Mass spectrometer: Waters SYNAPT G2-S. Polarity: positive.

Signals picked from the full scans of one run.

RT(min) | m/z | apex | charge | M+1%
4.02 | 217.101 | 1.6e2 | - | -
4.02 | 140.955 | 1.5e2 | - | -
4.02 | 258.885 | 1.4e2 | - | -
4.02 | 138.966 | 1.1e2 | - | -
4.02 | 121.021 | 9.4e1 | - | -
4.02 | 296.909 | 6.9e1 | - | -
4.03 | 154.975 | 1.9e2 | - | -
4.03 | 152.973 | 1.6e2 | - | -
4.03 | 270.915 | 1.3e2 | - | -
4.03 | 192.934 | 1.9e2 | - | -
4.03 | 124.950 | 1.2e2 | - | -
4.03 | 114.954 | 8.8e1 | - | -
4.03 | 174.078 | 7.8e1 | - | -
4.03 | 133.921 | 6.5e1 | - | -
4.04 | 114.959 | 2.1e2 | - | -
4.05 | 195.906 | 1.9e2 | - | -
4.05 | 131.076 | 1.3e2 | - | -
4.06 | 177.121 | 1.9e2 | - | -
4.06 | 277.877 | 1.4e2 | - | -
4.07 | 95.966 | 2.9e2 | - | -
4.07 | 140.996 | 1.9e2 | - | -
4.07 | 92.960 | 1.8e2 | - | -
4.07 | 122.053 | 1.7e2 | - | -
4.07 | 174.143 | 1.4e2 | - | -
4.07 | 182.957 | 2.5e2 | - | -
4.07 | 246.858 | 1.8e2 | - | -
4.07 | 170.112 | 8.4e1 | - | -
4.08 | 184.879 | 2.0e2 | - | -
4.08 | 312.328 | 2.0e2 | - | -
4.08 | 179.058 | 1.3e2 | - | -
4.08 | 182.979 | 9.0e1 | - | -
4.08 | 92.993 | 8.7e1 | - | -
4.09 | 134.936 | 2.8e2 | - | -
4.09 | 156.956 | 2.0e2 | - | -
4.09 | 154.984 | 9.3e1 | - | -
4.09 | 275.886 | 7.7e1 | - | -
4.09 | 179.986 | 6.7e1 | - | -
4.10 | 112.949 | 1.1e2 | - | -
4.10 | 272.877 | 1.1e2 | - | -
4.11 | 139.958 | 2.0e2 | - | -
4.11 | 219.050 | 1.6e2 | - | -
4.11 | 174.141 | 1.5e2 | - | -
4.11 | 163.033 | 1.5e2 | - | -
4.12 | 200.140 | 3.6e2 | - | -
4.12 | 126.981 | 2.6e2 | - | -
4.12 | 114.963 | 1.9e2 | - | -
4.12 | 229.138 | 1.3e2 | - | -
4.12 | 232.070 | 1.2e2 | - | -
4.12 | 209.978 | 1.0e2 | - | -
4.12 | 191.913 | 8.6e1 | - | -
4.12 | 135.983 | 7.9e1 | - | -
4.13 | 166.953 | 1.8e2 | - | -
4.13 | 281.098 | 1.8e2 | - | -
4.13 | 140.063 | 1.4e2 | - | -
4.13 | 192.140 | 1.2e2 | - | -
4.13 | 284.236 | 1.1e2 | - | -
4.14 | 176.979 | 2.6e2 | - | -
4.14 | 138.958 | 1.8e2 | - | -
4.14 | 201.882 | 1.7e2 | - | -
4.15 | 131.923 | 2.3e2 | - | -
4.15 | 125.979 | 2.2e2 | - | -
4.15 | 301.070 | 1.3e2 | - | -
4.16 | 170.972 | 4.6e2 | - | -
4.16 | 105.026 | 1.5e2 | - | -
4.16 | 78.977 | 1.4e2 | - | -
4.16 | 158.968 | 1.2e2 | - | -
4.16 | 250.954 | 9.0e1 | - | -
4.17 | 172.970 | 1.9e2 | - | -
4.17 | 122.090 | 1.5e2 | - | -
4.18 | 219.932 | 1.4e2 | - | -
4.18 | 86.946 | 7.6e1 | - | -
4.19 | 284.294 | 1.9e2 | - | -
4.19 | 145.029 | 1.2e2 | - | -
4.19 | 124.948 | 9.9e1 | - | -
4.19 | 156.955 | 8.5e1 | - | -
4.22 | 268.909 | 3.2e2 | - | -
4.23 | 171.145 | 3.6e2 | - | -
4.23 | 272.877 | 2.2e2 | - | -
4.23 | 90.970 | 1.5e2 | - | -
4.23 | 141.928 | 1.2e2 | - | -
4.23 | 142.953 | 1.1e2 | - | -
4.24 | 135.074 | 1.8e2 | - | -
4.24 | 199.144 | 1.4e2 | - | -
4.24 | 187.120 | 1.1e2 | - | -
4.24 | 101.958 | 1.1e2 | - | -
4.24 | 107.042 | 7.3e1 | - | -
4.25 | 138.965 | 3.1e2 | - | -
4.25 | 193.925 | 1.9e2 | - | -
4.25 | 130.959 | 1.5e2 | - | -
4.25 | 213.117 | 1.1e2 | - | -
4.25 | 200.142 | 3.7e2 | - | -
4.25 | 161.007 | 2.2e2 | - | -
4.25 | 130.002 | 1.2e2 | - | -
4.26 | 142.960 | 1.8e2 | - | -
4.26 | 120.004 | 1.4e2 | - | -
4.27 | 104.002 | 4.3e2 | - | -
4.27 | 184.990 | 2.3e2 | - | -
4.27 | 139.956 | 9.9e1 | - | -
4.28 | 192.936 | 2.6e2 | - | -
4.28 | 116.969 | 2.0e2 | - | -
